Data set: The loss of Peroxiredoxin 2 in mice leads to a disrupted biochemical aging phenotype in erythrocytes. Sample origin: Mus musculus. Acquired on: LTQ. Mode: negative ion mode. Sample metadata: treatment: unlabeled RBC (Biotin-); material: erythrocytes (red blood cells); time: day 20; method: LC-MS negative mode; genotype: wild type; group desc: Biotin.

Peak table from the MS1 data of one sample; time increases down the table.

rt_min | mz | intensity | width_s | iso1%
6.33 | 314.3 | 6.9e3 | 7 | -
6.33 | 330.6 | 6.6e3 | 5 | -
6.33 | 524.4 | 3.8e3 | 3 | -
6.33 | 460.9 | 3.8e3 | 7 | -
6.33 | 362.1 | 2.9e3 | 3 | -
6.33 | 459.5 | 2.8e3 | 2 | -
6.33 | 579.0 | 2.1e3 | 2 | -
6.33 | 540.4 | 2.0e3 | 3 | -
6.33 | 471.6 | 2.0e3 | 3 | -
6.33 | 519.8 | 1.5e3 | 2 | -
6.33 | 501.0 | 1.3e3 | 5 | -
6.34 | 111.3 | 8.8e3 | 5 | -
6.34 | 332.8 | 4.6e3 | 5 | -
6.34 | 329.7 | 4.6e3 | 7 | -
6.34 | 308.5 | 4.2e3 | 7 | -
6.34 | 413.9 | 3.4e3 | 5 | -
6.34 | 377.6 | 2.8e3 | 3 | -
6.34 | 386.9 | 2.6e3 | 9 | -
6.34 | 522.4 | 1.8e3 | 2 | -
6.34 | 746.3 | 1.6e3 | 5 | -
6.34 | 685.5 | 1.5e3 | 2 | -
6.34 | 624.4 | 1.3e3 | 2 | -
6.34 | 162.1 | 1.5e4 | 15 | -
6.34 | 315.3 | 5.8e3 | 14 | -
6.34 | 439.6 | 3.7e3 | 2 | -
6.34 | 376.7 | 3.4e3 | 4 | -
6.34 | 401.7 | 3.4e3 | 6 | -
6.34 | 501.5 | 3.2e3 | 3 | -
6.34 | 428.4 | 3.0e3 | 2 | -
6.34 | 437.5 | 2.1e3 | 3 | -
6.34 | 572.0 | 2.0e3 | 2 | -
6.34 | 500.0 | 1.8e3 | 4 | -
6.35 | 286.5 | 5.6e3 | 10 | -
6.35 | 429.6 | 3.8e3 | 7 | -
6.35 | 819.0 | 2.7e3 | 2 | -
6.35 | 513.0 | 2.3e3 | 6 | -
6.35 | 532.4 | 2.1e3 | 2 | -
6.35 | 434.8 | 1.8e3 | 8 | -
6.35 | 707.6 | 1.8e3 | 2 | -
6.35 | 650.7 | 1.7e3 | 4 | -
6.35 | 498.1 | 1.6e3 | 1 | -
6.35 | 288.5 | 1.5e3 | 5 | -
6.35 | 503.7 | 1.4e3 | 5 | -
6.36 | 342.6 | 4.5e3 | 5 | -
6.36 | 204.2 | 4.2e3 | 11 | -
6.36 | 389.6 | 3.4e3 | 5 | -
6.36 | 294.3 | 3.1e3 | 5 | -
6.36 | 500.5 | 2.3e3 | 5 | -
6.36 | 397.5 | 1.8e3 | 4 | -
6.36 | 630.2 | 1.7e3 | 4 | -
6.36 | 604.8 | 1.4e3 | 4 | -
6.36 | 152.2 | 1.5e4 | 48 | -
6.36 | 334.6 | 5.9e3 | 9 | -
6.36 | 429.1 | 4.0e3 | 7 | -
6.36 | 482.5 | 3.9e3 | 3 | -
6.36 | 379.1 | 3.9e3 | 5 | -
6.36 | 381.1 | 3.4e3 | 3 | -
6.36 | 435.5 | 3.1e3 | 2 | -
6.36 | 345.7 | 3.0e3 | 2 | -
6.36 | 324.5 | 3.0e3 | 2 | -
6.36 | 464.9 | 2.3e3 | 3 | -
6.36 | 446.6 | 1.9e3 | 3 | -
6.36 | 453.6 | 1.6e3 | 3 | -
6.37 | 356.8 | 7.6e3 | 11 | -
6.37 | 344.3 | 2.5e3 | 6 | -
6.37 | 508.9 | 2.5e3 | 4 | -
6.37 | 348.2 | 2.5e3 | 3 | -
6.37 | 449.0 | 2.4e3 | 4 | -
6.37 | 475.5 | 2.3e3 | 3 | -
6.37 | 628.6 | 2.0e3 | 2 | -
6.37 | 425.4 | 2.0e3 | 6 | -
6.37 | 405.4 | 1.8e3 | 3 | -
6.37 | 535.0 | 1.5e3 | 4 | -
6.38 | 364.2 | 1.4e4 | 6 | -
6.38 | 259.1 | 8.2e3 | 6 | -
6.38 | 363.4 | 6.9e3 | 4 | -
6.38 | 274.3 | 4.7e3 | 5 | -
6.38 | 341.2 | 4.3e3 | 3 | -
6.38 | 266.4 | 3.4e3 | 5 | -
6.38 | 331.6 | 3.2e3 | 3 | -
6.38 | 395.8 | 2.6e3 | 5 | -
6.38 | 490.8 | 2.2e3 | 4 | -
6.38 | 469.7 | 2.2e3 | 4 | -
6.38 | 292.2 | 2.1e3 | 3 | -
6.38 | 425.8 | 2.0e3 | 4 | -
6.38 | 360.1 | 2.0e3 | 5 | -
6.38 | 421.8 | 1.9e3 | 6 | -
6.38 | 406.8 | 1.7e3 | 5 | -
6.38 | 552.6 | 1.5e3 | 2 | -
6.38 | 701.5 | 1.5e3 | 3 | -
6.38 | 517.6 | 1.4e3 | 3 | -
6.38 | 481.9 | 1.4e3 | 2 | -
6.38 | 464.1 | 1.4e3 | 4 | -
6.38 | 516.7 | 1.4e3 | 3 | -
6.38 | 514.8 | 1.4e3 | 4 | -
6.38 | 258.7 | 6.4e3 | 6 | -
6.38 | 193.1 | 5.1e3 | 15 | -
6.38 | 288.3 | 2.0e3 | 2 | -
6.38 | 616.7 | 2.0e3 | 3 | -
6.38 | 551.3 | 1.9e3 | 2 | -
6.38 | 456.5 | 1.9e3 | 3 | -
6.38 | 586.4 | 1.8e3 | 3 | -
6.38 | 508.3 | 1.7e3 | 4 | -
6.38 | 873.3 | 1.6e3 | 1 | -
6.39 | 414.7 | 2.5e3 | 3 | -
6.39 | 560.7 | 2.1e3 | 3 | -
6.39 | 347.0 | 2.1e3 | 4 | -
6.39 | 342.2 | 1.8e3 | 2 | -
6.39 | 349.1 | 1.8e3 | 3 | -
6.40 | 413.5 | 3.1e3 | 3 | -
6.40 | 540.2 | 2.0e3 | 3 | -
6.40 | 374.8 | 1.8e3 | 8 | -
6.41 | 443.2 | 3.4e3 | 3 | -
6.41 | 412.3 | 2.6e3 | 8 | -
6.41 | 421.4 | 2.3e3 | 5 | -
6.41 | 617.8 | 1.9e3 | 3 | -
6.41 | 558.6 | 1.6e3 | 2 | -
6.41 | 553.3 | 1.4e3 | 3 | -
6.41 | 467.7 | 1.3e3 | 5 | -
6.41 | 440.0 | 3.4e3 | 3 | -
6.41 | 472.1 | 2.8e3 | 3 | -
6.41 | 397.2 | 2.3e3 | 3 | -
6.41 | 450.7 | 1.9e3 | 4 | -
6.41 | 357.7 | 1.7e3 | 6 | -
6.41 | 604.4 | 1.6e3 | 4 | -
6.41 | 543.1 | 1.6e3 | 6 | -
6.41 | 512.4 | 1.5e3 | 4 | -
6.41 | 494.0 | 1.5e3 | 9 | -
6.42 | 690.5 | 2.1e3 | 3 | -
6.42 | 445.6 | 2.0e3 | 3 | -
6.42 | 578.7 | 1.9e3 | 7 | -
6.42 | 462.3 | 1.8e3 | 6 | -
6.42 | 784.8 | 1.7e3 | 2 | -
6.42 | 628.9 | 1.5e3 | 4 | -
6.42 | 614.5 | 1.3e3 | 4 | -
6.43 | 424.7 | 2.6e3 | 2 | -
6.43 | 454.6 | 2.4e3 | 2 | -
6.43 | 523.5 | 2.1e3 | 3 | -
6.43 | 423.2 | 1.8e3 | 3 | -
6.43 | 536.8 | 1.5e3 | 2 | -
6.43 | 646.6 | 1.5e3 | 3 | -
6.43 | 428.7 | 1.4e3 | 4 | -
6.43 | 379.6 | 3.0e3 | 3 | -
6.43 | 414.3 | 2.3e3 | 2 | -
6.43 | 632.6 | 2.0e3 | 2 | -
6.43 | 525.7 | 1.3e3 | 3 | -
6.43 | 347.5 | 1.3e3 | 3 | -
6.44 | 413.1 | 3.2e3 | 2 | -
6.44 | 327.7 | 2.9e3 | 2 | -
6.44 | 368.8 | 2.1e3 | 4 | -
6.44 | 438.8 | 1.9e3 | 6 | -
6.44 | 337.0 | 1.9e3 | 2 | -
6.44 | 478.8 | 1.8e3 | 4 | -
6.44 | 480.6 | 1.6e3 | 3 | -
6.45 | 503.5 | 1.6e3 | 3 | -
6.45 | 410.6 | 1.6e3 | 10 | -
6.45 | 335.5 | 1.3e3 | 6 | -
6.46 | 328.7 | 4.8e3 | 3 | -
6.46 | 449.5 | 2.6e3 | 3 | -
6.46 | 415.0 | 2.5e3 | 2 | -
6.46 | 342.8 | 2.3e3 | 3 | -
6.46 | 382.7 | 2.0e3 | 4 | -
6.46 | 268.3 | 1.7e3 | 14 | -
6.46 | 620.7 | 1.7e3 | 3 | -
6.46 | 343.7 | 1.5e3 | 7 | -
6.46 | 652.7 | 1.5e3 | 3 | -
6.46 | 536.3 | 1.4e3 | 6 | -
6.46 | 409.1 | 1.4e3 | 3 | -
6.46 | 160.2 | 3.0e3 | 4 | -
6.46 | 380.1 | 2.0e3 | 3 | -
6.46 | 455.6 | 1.8e3 | 6 | -
6.46 | 502.5 | 1.6e3 | 3 | -
6.46 | 381.4 | 1.6e3 | 5 | -
6.46 | 465.3 | 1.6e3 | 7 | -
6.46 | 362.5 | 1.5e3 | 3 | -
6.46 | 559.7 | 1.4e3 | 7 | -
6.46 | 610.3 | 1.4e3 | 4 | -
6.46 | 572.7 | 1.3e3 | 5 | -
6.47 | 329.4 | 3.0e3 | 3 | -
6.47 | 380.4 | 2.3e3 | 3 | -
6.47 | 288.9 | 1.9e3 | 8 | -
6.47 | 580.8 | 1.8e3 | 3 | -
6.47 | 429.1 | 1.8e3 | 5 | -
6.47 | 392.4 | 1.6e3 | 7 | 43
6.47 | 456.7 | 1.6e3 | 6 | -
6.47 | 550.6 | 1.3e3 | 5 | -
6.48 | 466.8 | 2.5e3 | 7 | -
6.48 | 416.8 | 1.7e3 | 4 | -
6.48 | 396.7 | 2.3e3 | 7 | -
6.48 | 528.4 | 1.7e3 | 4 | -
6.48 | 390.2 | 1.4e3 | 2 | -
6.49 | 330.5 | 3.1e3 | 5 | -
6.49 | 313.1 | 2.3e3 | 6 | -
6.49 | 474.5 | 2.2e3 | 4 | -
6.49 | 370.9 | 2.0e3 | 2 | -
6.49 | 544.2 | 1.8e3 | 7 | 36
6.49 | 517.8 | 1.7e3 | 3 | -
6.50 | 251.0 | 5.0e3 | 8 | -
6.50 | 304.2 | 1.6e3 | 3 | -
6.50 | 524.8 | 1.5e3 | 2 | -
6.50 | 425.6 | 1.5e3 | 3 | -
6.50 | 355.7 | 1.4e3 | 4 | -
6.51 | 481.8 | 1.6e3 | 5 | -
6.51 | 368.5 | 1.5e3 | 4 | -
6.51 | 362.2 | 1.4e3 | 8 | -
6.51 | 327.9 | 2.1e3 | 4 | -
6.51 | 431.1 | 1.5e3 | 4 | -
6.51 | 513.7 | 1.5e3 | 2 | -
6.52 | 498.4 | 1.6e3 | 6 | -
6.53 | 287.4 | 2.2e3 | 6 | -
6.53 | 370.5 | 1.7e3 | 2 | -
6.53 | 408.5 | 1.7e3 | 2 | -
6.53 | 456.7 | 1.5e3 | 3 | -
6.53 | 373.6 | 1.5e3 | 3 | -
6.54 | 372.9 | 4.0e3 | 4 | -
6.54 | 433.6 | 1.4e3 | 2 | -
6.54 | 620.3 | 1.4e3 | 3 | 53
6.54 | 398.7 | 2.5e3 | 5 | -
6.54 | 466.9 | 2.0e3 | 2 | -
6.54 | 392.8 | 1.8e3 | 9 | 31
6.54 | 379.9 | 1.6e3 | 3 | -
6.54 | 344.1 | 1.5e3 | 6 | -
6.54 | 441.0 | 1.4e3 | 4 | -
6.55 | 328.6 | 4.2e3 | 3 | -
6.55 | 156.5 | 2.8e3 | 6 | -
6.55 | 554.6 | 1.5e3 | 3 | -
6.55 | 337.9 | 1.5e3 | 5 | -
6.56 | 156.2 | 2.1e3 | 5 | -
6.56 | 350.5 | 2.1e3 | 6 | -
6.56 | 409.2 | 1.4e3 | 1 | -
6.57 | 329.2 | 3.1e3 | 4 | -
6.57 | 448.5 | 1.7e3 | 3 | -
6.57 | 324.4 | 1.4e3 | 5 | -
6.57 | 397.4 | 1.4e3 | 2 | -
6.57 | 454.6 | 1.4e3 | 2 | -
6.57 | 258.5 | 2.6e3 | 7 | -
6.58 | 330.7 | 2.1e3 | 4 | -
6.58 | 378.7 | 2.0e3 | 6 | -
6.58 | 410.7 | 1.4e3 | 3 | -
6.59 | 342.3 | 1.7e3 | 3 | -
6.60 | 332.8 | 2.5e3 | 3 | -
6.60 | 327.4 | 1.7e3 | 4 | -
6.60 | 331.6 | 1.5e3 | 3 | -
6.60 | 371.3 | 1.5e3 | 5 | -
6.61 | 246.1 | 2.9e3 | 34 | -
6.61 | 405.4 | 1.5e3 | 4 | -
6.62 | 250.3 | 2.5e3 | 2 | -
6.62 | 325.2 | 1.7e3 | 4 | -
6.62 | 467.1 | 1.3e3 | 3 | -
6.63 | 400.4 | 2.6e3 | 4 | -
6.63 | 368.5 | 1.3e3 | 2 | -
6.63 | 237.2 | 1.7e3 | 7 | -
6.64 | 351.2 | 3.1e3 | 4 | -
6.66 | 263.1 | 2.0e3 | 4 | -
6.66 | 353.5 | 1.3e3 | 2 | -
6.66 | 289.0 | 2.2e3 | 4 | 32
6.67 | 504.8 | 1.4e3 | 4 | -
6.68 | 356.8 | 1.8e3 | 3 | 37
6.68 | 287.9 | 2.2e3 | 8 | -
6.68 | 490.8 | 1.3e3 | 4 | -
6.69 | 156.3 | 2.7e3 | 6 | -
6.69 | 381.9 | 1.3e3 | 4 | -
6.70 | 418.1 | 1.4e3 | 4 | -
6.70 | 386.4 | 1.3e3 | 2 | -
6.71 | 372.3 | 2.1e3 | 4 | -
6.73 | 315.8 | 1.9e3 | 5 | -
6.73 | 324.9 | 1.9e3 | 5 | -
6.75 | 292.9 | 1.5e3 | 4 | -
6.75 | 354.9 | 1.3e3 | 7 | -
6.76 | 350.7 | 2.3e3 | 6 | -
6.77 | 351.1 | 2.2e3 | 9 | -
6.77 | 417.8 | 1.4e3 | 4 | -
6.78 | 287.3 | 2.6e3 | 4 | -
6.78 | 311.3 | 2.1e3 | 13 | -
6.78 | 326.5 | 2.6e3 | 5 | -
6.79 | 351.4 | 1.6e3 | 6 | -
6.81 | 280.4 | 3.1e3 | 10 | -
6.81 | 393.0 | 1.3e3 | 6 | -
6.82 | 321.4 | 1.6e3 | 3 | -
6.83 | 156.3 | 2.9e3 | 21 | -
6.83 | 258.3 | 1.7e3 | 4 | -
6.83 | 272.3 | 1.4e3 | 9 | -
6.84 | 327.5 | 1.4e3 | 5 | -
6.84 | 338.4 | 1.8e3 | 5 | -
6.85 | 287.2 | 1.8e3 | 10 | -
6.85 | 350.2 | 1.4e3 | 6 | -
6.86 | 330.7 | 1.8e3 | 15 | -
6.87 | 274.2 | 2.0e3 | 3 | -
6.87 | 315.2 | 1.9e3 | 20 | -
6.92 | 272.7 | 1.4e3 | 5 | -
6.93 | 268.4 | 1.7e3 | 5 | -
6.93 | 314.3 | 1.6e3 | 8 | -
6.95 | 338.7 | 1.4e3 | 6 | -
6.97 | 106.3 | 1.1e4 | 9 | -
6.98 | 328.9 | 2.9e3 | 14 | -
6.98 | 339.4 | 1.4e3 | 4 | -
7.00 | 294.5 | 1.3e3 | 5 | -
7.01 | 302.8 | 1.6e3 | 3 | -
7.02 | 287.7 | 1.4e3 | 2 | -
7.05 | 258.4 | 1.5e3 | 4 | -
7.09 | 288.1 | 1.5e3 | 11 | -
7.11 | 372.9 | 2.0e3 | 8 | -
7.13 | 286.7 | 2.1e3 | 5 | -
7.13 | 326.7 | 1.9e3 | 7 | -
7.13 | 287.3 | 1.5e3 | 11 | -
7.13 | 308.2 | 1.3e3 | 3 | -
7.14 | 274.1 | 1.6e3 | 6 | -
7.16 | 351.2 | 2.1e3 | 2 | -
7.17 | 298.6 | 1.5e3 | 4 | -
7.20 | 293.2 | 1.5e3 | 14 | -
7.22 | 286.4 | 1.9e3 | 11 | -
7.23 | 202.4 | 2.3e3 | 4 | -
7.23 | 328.6 | 1.9e3 | 4 | -
7.23 | 324.9 | 1.4e3 | 3 | -
7.26 | 373.6 | 1.7e3 | 3 | -
7.26 | 315.9 | 1.4e3 | 7 | -
7.33 | 326.8 | 1.7e3 | 9 | -
7.38 | 272.3 | 1.3e3 | 9 | -
7.39 | 262.4 | 1.9e3 | 3 | -
7.42 | 228.5 | 3.5e3 | 4 | -
